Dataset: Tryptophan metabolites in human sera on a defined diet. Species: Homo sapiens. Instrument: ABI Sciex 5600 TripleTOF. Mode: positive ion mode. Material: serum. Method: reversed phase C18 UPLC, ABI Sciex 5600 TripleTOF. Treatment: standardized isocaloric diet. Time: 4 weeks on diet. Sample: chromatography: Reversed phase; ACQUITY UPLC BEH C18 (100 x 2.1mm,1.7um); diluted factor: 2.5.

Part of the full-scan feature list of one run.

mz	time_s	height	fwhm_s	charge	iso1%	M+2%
337.236	771	2.2e2	41	-	-	-
358.343	771	2.1e2	14	-	-	-
262.281	771	1.7e2	16	-	-	-
365.271	771	1.7e2	18	-	-	-
316.259	771	1.6e2	23	-	-	-
395.291	771	1.3e2	18	-	-	-
363.219	771	1.3e2	69	-	-	-
270.307	771	1.2e2	11	-	-	-
305.246	771	1.1e2	18	-	-	-
170.135	771	1.0e2	23	-	-	-
242.310	771	8.8e1	9	-	-	-
439.377	773	4.9e2	11	-	-	-
456.405	773	3.8e2	9	-	-	-
252.260	773	3.4e2	16	-	-	-
341.232	773	3.0e2	14	-	-	-
412.376	773	2.9e2	9	-	-	-
374.271	773	2.6e2	14	-	-	-
409.265	773	2.6e2	16	-	-	-
440.317	773	2.3e2	14	-	-	-
323.221	773	2.1e2	34	-	-	-
255.185	773	1.7e2	23	-	-	-
424.823	773	1.3e2	25	-	-	-
213.133	773	1.1e2	28	-	-	-
255.223	773	1.1e2	16	-	-	-
495.314	775	5.1e2	9	-	-	-
483.409	775	3.2e2	9	-	-	-
455.316	775	2.8e2	9	-	-	-
351.323	777	5.2e2	44	-	-	-
380.287	777	2.0e2	23	-	-	-
413.829	777	1.2e2	28	-	-	-
345.242	777	9.6e1	23	-	-	-
247.195	777	7.9e1	14	-	-	-
183.155	780	2.5e2	16	-	-	-
283.212	780	2.0e2	14	-	-	-
257.150	782	6.3e2	14	-	-	-
221.212	782	6.0e2	9	-	-	-
163.126	782	3.5e2	7	-	-	-
199.114	782	1.1e2	41	-	-	-
335.257	784	6.1e2	9	-	-	-
307.259	784	6.1e2	11	-	-	-
310.271	784	5.9e2	14	-	-	-
124.097	784	5.7e2	23	-	-	-
337.204	784	5.5e2	23	1	29	-
391.379	784	5.4e2	9	-	-	-
319.226	784	4.9e2	30	-	-	-
158.975	784	4.8e2	12	-	-	-
290.240	784	4.5e2	14	-	-	-
126.971	784	4.5e2	21	-	-	-
309.238	784	4.4e2	12	-	-	-
307.223	784	4.2e2	18	-	-	-
371.358	784	4.2e2	28	-	-	-
241.204	784	4.1e2	41	-	-	-
481.368	784	3.9e2	21	-	-	-
114.101	784	3.8e2	23	-	-	-
173.095	784	3.8e2	21	-	-	-
462.331	784	3.6e2	12	-	-	-
150.141	784	3.5e2	25	-	-	-
416.314	784	3.4e2	14	-	-	-
386.300	784	3.3e2	21	-	-	-
384.871	784	3.3e2	23	-	-	-
135.091	784	3.2e2	9	-	-	-
315.249	784	3.0e2	14	-	-	-
421.308	784	2.9e2	14	-	-	-
149.146	784	2.9e2	16	-	-	-
273.198	784	2.8e2	23	-	-	-
253.171	784	2.7e2	28	-	-	-
251.226	784	2.7e2	25	-	-	-
241.277	784	2.6e2	32	-	-	-
207.194	784	2.4e2	18	-	-	-
188.072	784	2.3e2	21	-	-	-
153.104	784	2.1e2	16	-	-	-
107.094	784	2.0e2	9	-	-	-
280.263	784	1.6e2	32	-	-	-
259.196	784	1.5e2	41	-	-	-
81.076	784	1.5e2	39	-	-	-
291.188	787	6.1e2	14	-	-	-
430.427	787	3.0e2	51	-	-	-
485.365	787	2.9e2	18	-	-	-
123.091	787	1.9e2	34	-	-	-
139.124	787	1.5e2	41	-	-	-
90.514	787	1.1e2	18	-	-	-
197.131	787	9.5e1	16	-	-	-
193.140	789	4.8e2	14	-	-	-
466.863	789	4.6e2	21	-	-	-
307.185	789	4.1e2	12	-	-	-
282.307	789	3.2e2	28	-	-	-
253.207	789	3.2e2	32	-	-	-
109.110	789	2.7e2	41	-	-	-
390.818	789	2.4e2	64	-	-	-
281.241	789	2.4e2	16	-	-	-
209.137	789	2.3e2	21	-	-	-
449.413	789	2.1e2	39	-	-	-
378.367	789	1.7e2	64	-	-	-
266.206	789	1.6e2	16	-	-	-
279.223	791	6.5e2	9	-	-	-
444.850	791	3.5e2	9	-	-	-
436.334	791	2.5e2	18	-	-	-
271.216	791	1.4e2	21	-	-	-
363.257	791	1.3e2	39	-	-	-
359.261	794	6.4e2	11	-	-	-
